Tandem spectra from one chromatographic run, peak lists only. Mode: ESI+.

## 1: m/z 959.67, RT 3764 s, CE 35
543.2756;430
608.7654;412
813.2909;256
884.1454;756
900.9313;999
923.4419;816
929.2116;290
941.8798;309

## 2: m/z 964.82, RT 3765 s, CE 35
600.2095;134
784.4875;812
786.5629;999
904.7964;573
947.2195;356

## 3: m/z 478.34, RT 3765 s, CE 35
442.3775;86
460.3610;999

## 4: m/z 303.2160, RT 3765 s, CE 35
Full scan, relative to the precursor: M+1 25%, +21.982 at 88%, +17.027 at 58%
213.1885;59
228.7695;42
257.1822;67
266.9178;87
281.1966;42
285.0453;999
286.1458;70
294.2970;58

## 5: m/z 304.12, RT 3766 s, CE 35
188.0384;50
214.1781;117
224.2347;46
232.1076;56
242.1959;51
260.1225;999
286.0869;298

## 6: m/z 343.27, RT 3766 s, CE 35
271.3169;47
307.3087;106
325.3563;999

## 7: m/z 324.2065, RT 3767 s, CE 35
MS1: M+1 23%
268.2408;999

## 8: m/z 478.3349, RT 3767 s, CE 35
340.3661;52
442.4295;150
460.3798;999

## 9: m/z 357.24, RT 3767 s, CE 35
245.1811;56
321.2705;86
339.3285;999

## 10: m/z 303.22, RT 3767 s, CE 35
178.9476;42
257.1312;46
267.1092;175
285.1009;999

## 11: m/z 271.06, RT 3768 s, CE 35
144.9489;50
146.8898;42
153.0132;286
156.9833;55
159.1062;63
163.0997;45
169.1623;52
211.1402;46
215.1425;142
223.1750;43
225.1165;116
229.1180;125
235.0922;102
241.1682;54
243.1230;68
253.1766;999

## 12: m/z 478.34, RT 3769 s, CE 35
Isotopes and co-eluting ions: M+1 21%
442.3119;135
460.3941;999

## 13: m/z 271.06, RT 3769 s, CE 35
126.9647;90
133.0249;65
172.9700;49
185.1898;132
211.0740;208
215.2287;67
217.2487;111
225.1201;129
235.0647;401
253.1245;999
254.0793;102
255.8590;67
261.9318;208

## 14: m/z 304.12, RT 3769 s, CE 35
190.2304;61
214.1852;178
216.0412;73
232.1231;57
244.2021;73
260.2077;999
286.1155;290
286.8683;63

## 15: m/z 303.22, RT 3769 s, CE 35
177.1255;55
267.1876;177
285.0462;999

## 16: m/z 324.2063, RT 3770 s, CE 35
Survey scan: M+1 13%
268.2062;999

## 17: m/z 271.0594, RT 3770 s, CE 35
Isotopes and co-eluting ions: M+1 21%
126.9552;54
144.8456;49
146.9250;55
153.0711;529
158.8171;157
161.0567;118
164.9273;117
169.0184;68
185.0323;173
187.2258;50
189.1527;42
203.0763;105
204.9071;55
207.1296;41
211.1758;125
224.1766;53
235.0424;118
243.1086;106
253.0745;999

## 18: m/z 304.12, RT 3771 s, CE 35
134.0185;74
189.0499;44
190.1780;48
214.0513;124
232.2095;47
244.0627;54
260.1921;999
268.1255;47
286.2883;250

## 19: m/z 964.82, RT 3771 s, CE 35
845.0885;999
875.2904;927

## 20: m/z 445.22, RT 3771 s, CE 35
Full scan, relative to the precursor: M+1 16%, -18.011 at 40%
191.0476;76
237.1624;117
255.0298;109
257.1712;96
263.1423;66
266.9640;94
268.9515;162
293.9796;105
295.2209;123
297.1807;203
299.2833;205
301.1181;88
308.9987;76
311.2856;257
317.1307;215
325.0706;444
330.2288;125
331.1613;135
333.3905;81
335.2836;113
337.1623;128
338.8867;270
343.4167;154
354.7110;815
355.4277;143
357.1962;412
368.8701;199
371.2201;242
373.0685;204
385.0454;99
398.8656;999
408.3206;77
409.0378;93
412.9317;67
427.0603;557
428.9876;85

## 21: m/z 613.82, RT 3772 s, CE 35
342.1379;76
379.1260;160
421.4599;353
495.8017;240
499.2685;180
530.0375;247
559.4428;133
570.3373;70
584.7108;544
595.5579;999
596.5016;668

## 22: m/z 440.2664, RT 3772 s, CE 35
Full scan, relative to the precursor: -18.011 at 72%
157.0978;412
170.8826;56
184.9850;298
257.2138;227
263.1762;222
270.8231;80
353.4204;231
368.2843;44
379.2411;74
380.2339;222
387.0315;478
392.2870;123
405.4669;340
421.3864;999
422.1898;778
423.3725;234

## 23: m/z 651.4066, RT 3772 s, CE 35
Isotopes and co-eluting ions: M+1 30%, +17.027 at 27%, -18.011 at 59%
261.0865;145
321.2127;48
341.2502;213
384.7606;320
400.4373;167
408.2738;214
411.2163;332
453.4562;419
473.2275;163
493.1589;544
498.3782;256
511.4001;116
522.3036;199
537.4713;373
550.3096;238
562.3015;721
568.1539;441
570.8392;514
579.3426;200
592.4827;222
615.1558;108
618.1489;116
621.0948;124
633.1211;999
634.1122;299
635.9517;135
643.2272;526

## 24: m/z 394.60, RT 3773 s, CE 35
131.0658;42
137.0501;83
157.0544;60
181.1504;82
202.1764;45
252.2654;90
277.2953;144
283.3345;53
287.3254;50
288.0916;70
296.0566;173
297.1264;107
304.1154;85
307.1525;53
314.9055;57
322.2121;57
325.2106;53
329.1299;78
334.9481;85
345.1554;43
346.3060;177
350.4119;181
357.8683;112
358.8213;44
373.0242;42
376.2411;266
377.3264;999
385.7794;137

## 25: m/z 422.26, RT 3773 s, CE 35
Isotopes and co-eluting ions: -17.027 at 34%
123.1197;78
199.1566;82
200.0343;87
209.0610;85
247.2501;102
267.1478;177
275.2892;213
280.2027;92
294.1702;81
297.3061;231
309.3405;110
311.0423;99
324.1950;83
332.1387;142
336.0179;96
337.3011;194
351.1133;427
355.3099;368
360.1144;86
362.7649;386
364.3955;174
365.9588;112
369.3526;316
373.3050;264
376.1859;261
378.4319;172
381.3394;274
384.3271;147
386.3443;181
387.0231;336
391.0127;209
392.1295;183
394.3802;210
404.2603;999
405.2925;121
412.7231;263

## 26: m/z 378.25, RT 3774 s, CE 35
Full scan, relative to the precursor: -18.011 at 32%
125.0109;97
126.0382;57
137.0288;50
149.1897;197
153.0486;87
156.8945;50
163.0975;145
184.0241;55
187.1676;136
192.7989;74
210.2471;56
213.0882;136
221.0989;59
225.9406;261
234.1980;111
235.2551;56
237.1483;73
258.1465;55
269.2320;51
277.2749;155
282.2346;45
284.9858;83
287.7915;322
288.7790;217
294.1722;90
312.6906;59
314.3015;111
319.1280;65
320.6566;109
332.2131;61
333.7940;96
340.1699;55
343.1533;525
360.2147;999
361.1822;470
364.2971;91

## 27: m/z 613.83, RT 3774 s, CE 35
213.1075;49
228.9759;133
288.1899;73
357.2700;194
419.3140;71
448.9919;79
452.4938;288
468.5222;112
470.2021;170
484.0787;159
523.0029;139
542.4930;56
555.4706;192
566.6070;219
577.8264;197
585.5579;134
595.2916;999
596.3970;877
597.2372;84
599.3309;46
600.3774;331

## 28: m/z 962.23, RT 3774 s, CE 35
316.8997;255
705.4146;641
754.6688;512
782.7339;604
839.5552;234
871.8199;519
889.1174;440
907.6273;861
915.8510;775
944.7698;359
949.3183;999

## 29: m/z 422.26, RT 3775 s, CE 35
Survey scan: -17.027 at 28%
143.1241;213
162.9283;94
198.2462;125
217.9968;105
229.0517;198
231.1387;112
238.2384;177
243.0821;241
261.2364;203
269.2256;126
279.2593;108
282.1628;106
285.2546;263
291.1691;83
310.8662;155
321.8583;180
325.3864;73
332.1271;338
337.4063;119
343.1915;150
355.1429;154
364.1760;113
374.9737;110
376.4375;287
378.4200;94
386.8289;773
389.8869;250
391.0560;150
393.2672;237
394.2703;223
395.2532;86
399.6711;201
404.3327;999
405.1255;85
413.2511;421
413.9265;303

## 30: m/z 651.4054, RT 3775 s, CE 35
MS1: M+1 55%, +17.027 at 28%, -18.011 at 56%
364.3129;558
441.3537;215
475.5244;345
531.3764;388
533.6518;151
567.0467;794
591.0253;338
592.3315;276
593.4034;168
605.1351;475
633.4011;999
642.3821;431

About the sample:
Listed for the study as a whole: food metagenome, blank sample
Instrument: LTQ-FT (Thermo Fisher Scientific)
Sample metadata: food: Honey; organism: food metagenome
Data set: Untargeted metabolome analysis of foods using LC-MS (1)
